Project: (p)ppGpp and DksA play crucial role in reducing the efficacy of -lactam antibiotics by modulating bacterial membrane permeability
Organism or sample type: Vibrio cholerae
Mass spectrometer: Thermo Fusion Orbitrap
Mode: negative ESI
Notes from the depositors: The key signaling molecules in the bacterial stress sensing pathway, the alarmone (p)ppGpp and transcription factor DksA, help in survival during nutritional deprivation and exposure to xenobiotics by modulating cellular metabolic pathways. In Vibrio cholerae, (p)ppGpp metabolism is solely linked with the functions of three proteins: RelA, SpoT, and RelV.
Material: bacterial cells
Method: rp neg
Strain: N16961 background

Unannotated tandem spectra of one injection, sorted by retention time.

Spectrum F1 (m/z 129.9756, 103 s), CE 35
61.9881,100

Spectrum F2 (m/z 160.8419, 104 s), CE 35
50.1383,91  64.1826,94  66.9985,89  79.3989,95  85.3820,82  149.9895,100  158.3430,94

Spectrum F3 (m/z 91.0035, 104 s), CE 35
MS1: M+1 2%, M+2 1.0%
53.5087,77  58.4798,100  64.8038,84  70.7896,76  73.0905,81  73.5173,73  81.0716,75

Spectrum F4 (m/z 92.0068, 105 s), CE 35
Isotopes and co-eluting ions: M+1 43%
53.5818,71  56.1881,100  57.3757,82  58.7502,76  59.0121,77  60.0631,77  65.5322,88  70.5080,80  72.5573,94  74.1102,84  81.8413,86

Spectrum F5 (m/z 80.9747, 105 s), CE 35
55.9483,85  59.8408,98  64.9804,100  76.8781,95

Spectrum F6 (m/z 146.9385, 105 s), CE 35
61.9881,100

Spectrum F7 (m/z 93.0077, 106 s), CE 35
52.1429,91  54.7601,89  55.1587,100  61.8240,93  64.1711,95  67.8272,95  76.2004,90  84.1882,92

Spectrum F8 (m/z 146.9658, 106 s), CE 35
61.9881,100

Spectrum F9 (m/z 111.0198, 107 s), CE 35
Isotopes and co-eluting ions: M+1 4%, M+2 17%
58.7799,65  96.2619,64  111.0194,100

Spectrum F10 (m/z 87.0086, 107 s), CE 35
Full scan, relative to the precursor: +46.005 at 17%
58.6269,83  58.6397,94  61.2053,86  62.1392,100  63.3491,93  68.7764,85  70.0871,91

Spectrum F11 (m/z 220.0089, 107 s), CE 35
50.9024,23  61.9879,72  129.8669,46  135.0307,100

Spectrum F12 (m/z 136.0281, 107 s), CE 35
65.0142,29  66.0093,9  66.0175,3  92.0252,100  93.0220,6  93.0285,35  133.0150,3  136.0281,8

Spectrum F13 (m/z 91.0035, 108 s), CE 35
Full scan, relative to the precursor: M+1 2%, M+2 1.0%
64.6537,100  75.2000,93

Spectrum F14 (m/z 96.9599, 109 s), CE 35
54.6104,3  78.9588,97  79.9571,44  96.9598,100

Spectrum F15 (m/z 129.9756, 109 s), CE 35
61.9881,100

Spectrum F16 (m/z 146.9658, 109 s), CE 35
61.9881,100

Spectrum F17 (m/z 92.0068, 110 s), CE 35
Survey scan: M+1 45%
51.0415,96  52.1956,90  62.8672,95  70.2859,100  76.6213,94  77.4902,98  80.8636,85

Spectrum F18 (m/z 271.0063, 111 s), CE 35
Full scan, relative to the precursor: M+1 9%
92.0251,13  131.0578,5  135.0310,100  248.7191,5

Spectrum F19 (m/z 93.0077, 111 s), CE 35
59.3990,81  62.8419,85  63.2244,83  68.1384,88  70.2513,77  70.9861,88  89.7134,83  91.0462,100

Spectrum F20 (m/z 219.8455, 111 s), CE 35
92.0251,74  113.1269,55  122.9159,59  135.0309,100  158.0474,59  193.8812,65

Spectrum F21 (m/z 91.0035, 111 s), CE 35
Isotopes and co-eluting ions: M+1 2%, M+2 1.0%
57.2131,99  58.1078,84  59.0432,89  72.9927,100  87.3273,91

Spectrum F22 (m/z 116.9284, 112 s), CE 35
73.0293,11  99.9255,100  116.9283,75

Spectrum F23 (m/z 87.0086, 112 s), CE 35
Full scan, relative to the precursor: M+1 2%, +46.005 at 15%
63.1762,100  70.1444,92  77.2107,100

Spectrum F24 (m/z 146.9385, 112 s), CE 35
61.9881,100

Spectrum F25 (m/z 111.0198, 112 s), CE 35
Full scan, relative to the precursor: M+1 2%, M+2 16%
51.9378,56  54.9163,64  61.9904,63  111.0196,100

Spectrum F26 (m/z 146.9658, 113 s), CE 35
61.9881,100

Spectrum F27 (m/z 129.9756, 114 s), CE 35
56.7886,3  61.9881,100

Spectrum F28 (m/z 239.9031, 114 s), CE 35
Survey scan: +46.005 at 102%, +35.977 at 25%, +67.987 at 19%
64.0778,78  82.9905,100  123.9452,81  165.8776,81

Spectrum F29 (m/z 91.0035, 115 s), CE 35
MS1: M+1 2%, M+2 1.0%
72.3382,100

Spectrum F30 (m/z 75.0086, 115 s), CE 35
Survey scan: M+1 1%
67.5819,7  75.0085,100

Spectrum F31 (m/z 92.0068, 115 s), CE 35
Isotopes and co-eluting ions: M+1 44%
63.2632,94  73.2119,100  78.8531,92

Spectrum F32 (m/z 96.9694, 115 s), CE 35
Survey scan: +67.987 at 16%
78.9588,100  79.0314,3  79.9571,47  83.0929,3

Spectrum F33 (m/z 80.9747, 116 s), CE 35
52.0328,88  54.4939,79  56.7646,87  57.9011,87  58.7678,89  59.7985,92  69.3830,100  75.3845,83

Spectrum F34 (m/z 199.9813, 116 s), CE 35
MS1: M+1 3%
54.0806,5  61.9881,100  83.0256,5  115.0031,9  134.1440,5  141.8548,5  162.8387,12  164.8358,14

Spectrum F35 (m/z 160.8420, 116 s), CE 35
71.0136,100  115.0034,70  160.8417,7

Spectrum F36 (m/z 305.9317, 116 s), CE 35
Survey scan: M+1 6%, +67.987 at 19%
54.0602,13  57.0286,11  60.9724,12  83.0465,14  98.0007,100  154.8251,14  160.8567,14  170.9392,13  215.9358,14  282.0707,14  304.1135,13

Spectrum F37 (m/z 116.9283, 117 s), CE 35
73.0291,7  99.9255,100  116.9283,79

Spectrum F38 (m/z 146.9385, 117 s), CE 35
61.9881,100

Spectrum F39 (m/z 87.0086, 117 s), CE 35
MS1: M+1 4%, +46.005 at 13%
52.3217,84  54.0460,87  54.1090,79  54.4589,75  58.7740,100  60.9854,85  61.3572,85  67.0621,89

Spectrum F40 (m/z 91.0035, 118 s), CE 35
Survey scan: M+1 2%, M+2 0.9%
52.9981,100  66.1589,95
